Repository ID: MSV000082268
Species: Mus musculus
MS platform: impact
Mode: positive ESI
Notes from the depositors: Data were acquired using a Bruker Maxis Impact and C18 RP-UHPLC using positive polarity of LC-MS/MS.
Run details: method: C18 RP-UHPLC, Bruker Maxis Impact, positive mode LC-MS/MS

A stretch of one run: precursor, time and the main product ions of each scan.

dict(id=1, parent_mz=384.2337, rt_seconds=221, Mz=np.array([72.0803,156.1370,157.1393,178.1194,183.1477,184.1498,205.1293]), intensity=np.array([10.1,57.2,7.0,25.1,100.0,16.6,99.8]))

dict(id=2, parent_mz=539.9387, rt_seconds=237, Mz=np.array([148.0021,149.9986,395.2575,413.2677,484.2455,502.2575,503.2636,520.2672,521.2673,538.2866]), intensity=np.array([100.0,6.4,4.1,5.6,13.8,25.9,9.5,13.3,4.9,12.8]))

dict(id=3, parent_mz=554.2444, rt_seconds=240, Mz=np.array([133.0843,177.1086,500.2117,518.2272,519.2283,527.2307,536.2349,537.2399,538.2319,545.2396,545.7410,554.2442]), intensity=np.array([2.9,1.0,1.2,5.5,2.3,0.9,19.5,9.3,2.6,1.3,1.5,100.0]))

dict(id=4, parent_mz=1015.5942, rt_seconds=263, Mz=np.array([337.2506,462.2656,463.2691,464.2688,480.2781,481.2824,498.2864,499.2936,516.2942,517.3004]), intensity=np.array([14.7,100.0,27.5,9.8,38.2,8.7,21.9,9.9,9.6,4.2]))

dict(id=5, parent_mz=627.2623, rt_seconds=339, Mz=np.array([185.1322,507.2237,542.0070,567.2376,624.0314,625.0338,627.2632]), intensity=np.array([14.8,14.6,7.9,23.2,100.0,18.5,35.0]))

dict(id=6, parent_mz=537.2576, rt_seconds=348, Mz=np.array([107.0846,119.0842,120.0873,123.0537,124.0571,135.0783,136.0823,415.2084,476.2248]), intensity=np.array([4.7,87.9,8.3,100.0,7.0,40.1,6.6,4.3,6.5]))

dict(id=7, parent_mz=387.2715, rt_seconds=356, Mz=np.array([147.1175,209.1322,227.1440,369.2784,387.2689]), intensity=np.array([6.9,5.4,6.2,13.9,100.0]))

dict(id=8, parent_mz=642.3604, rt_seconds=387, Mz=np.array([122.0580,140.0696,152.0692,170.0798,188.0902,206.1019,220.0338,294.0719,339.2884,340.2903,540.3090,541.3080,558.3201,559.3181,588.3336,606.3422,607.3452]), intensity=np.array([6.7,9.6,11.4,4.1,32.8,7.5,4.6,8.6,100.0,24.2,15.0,4.2,35.0,11.2,6.3,5.9,4.1]))

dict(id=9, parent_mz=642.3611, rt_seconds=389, Mz=np.array([122.0601,140.0680,152.0711,170.0794,188.0918,189.0959,206.0993,220.0368,276.0592,294.0737,339.2886,340.2906,341.2946,540.3052,541.3087,558.3202,559.3230,588.3303,606.3393,607.3437]), intensity=np.array([9.3,5.0,5.0,4.3,26.4,4.4,7.1,8.4,4.9,5.3,100.0,20.8,4.4,12.2,6.5,34.2,14.7,5.2,5.4,4.3]))

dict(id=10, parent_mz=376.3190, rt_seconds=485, Mz=np.array([337.2030,376.3190]), intensity=np.array([15.3,100.0]))

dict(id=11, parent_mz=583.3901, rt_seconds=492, Mz=np.array([331.2082,505.3347,558.0056,583.3949]), intensity=np.array([2.5,2.8,2.9,100.0]))

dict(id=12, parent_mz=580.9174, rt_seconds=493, Mz=np.array([331.2095,389.2578,505.3356]), intensity=np.array([73.5,100.0,95.7]))

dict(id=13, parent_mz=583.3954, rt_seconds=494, Mz=np.array([558.0199,583.3908]), intensity=np.array([4.9,100.0]))

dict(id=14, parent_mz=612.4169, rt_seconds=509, Mz=np.array([308.1455,389.2449,612.4163]), intensity=np.array([5.6,6.3,100.0]))

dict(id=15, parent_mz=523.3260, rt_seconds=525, Mz=np.array([159.0658,265.2527,365.2672,381.3011,403.2830,463.3039,464.3086,523.3250]), intensity=np.array([8.7,5.5,12.5,10.7,10.8,79.3,24.7,100.0]))

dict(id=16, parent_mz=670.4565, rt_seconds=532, Mz=np.array([389.2493,447.2964,670.4572]), intensity=np.array([3.1,2.3,100.0]))

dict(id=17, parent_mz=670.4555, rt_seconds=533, Mz=np.array([389.2508,447.2861,505.3351,667.4614,670.4583]), intensity=np.array([4.1,4.0,3.7,2.5,100.0]))

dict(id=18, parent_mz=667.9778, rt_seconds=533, Mz=np.array([505.3306,665.4194]), intensity=np.array([71.7,100.0]))

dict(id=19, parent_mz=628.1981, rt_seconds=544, Mz=np.array([73.0474,207.0289,223.0628,224.0636,225.0437,226.0458,266.9981,268.0016,281.0507,285.0094,286.0104,287.0086,297.0812,299.0613,300.0622,301.0600,341.0185,355.0695,356.0719,357.0695,359.0277,360.0315,361.0279,371.1032,372.1032,373.0834,429.0900,625.0413]), intensity=np.array([6.7,5.7,48.8,11.4,17.5,6.4,7.7,4.7,16.5,37.7,7.3,7.4,8.4,43.7,16.3,9.2,7.9,100.0,20.8,23.6,18.4,5.4,5.9,21.7,9.1,4.8,13.4,11.9]))

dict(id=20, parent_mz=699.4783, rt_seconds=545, Mz=np.array([123.0534,384.3239,385.3253,401.3538,621.4251,679.4674,699.4781]), intensity=np.array([3.1,6.8,3.6,3.2,4.0,4.0,100.0]))

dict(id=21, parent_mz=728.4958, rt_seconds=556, Mz=np.array([117.0903,186.1234,331.2107,389.2452,563.3788,728.4972]), intensity=np.array([4.6,4.6,4.4,4.3,6.0,100.0]))

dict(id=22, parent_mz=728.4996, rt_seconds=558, Mz=np.array([728.5007,728.9994]), intensity=np.array([100.0,92.0]))

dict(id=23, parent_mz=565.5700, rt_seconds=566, Mz=np.array([281.2948,282.2799,283.2835,299.3060,300.3081,309.3270,310.3088,311.3125,327.3349,565.5634]), intensity=np.array([21.9,100.0,21.2,23.9,5.3,15.4,97.2,25.3,24.8,7.2]))
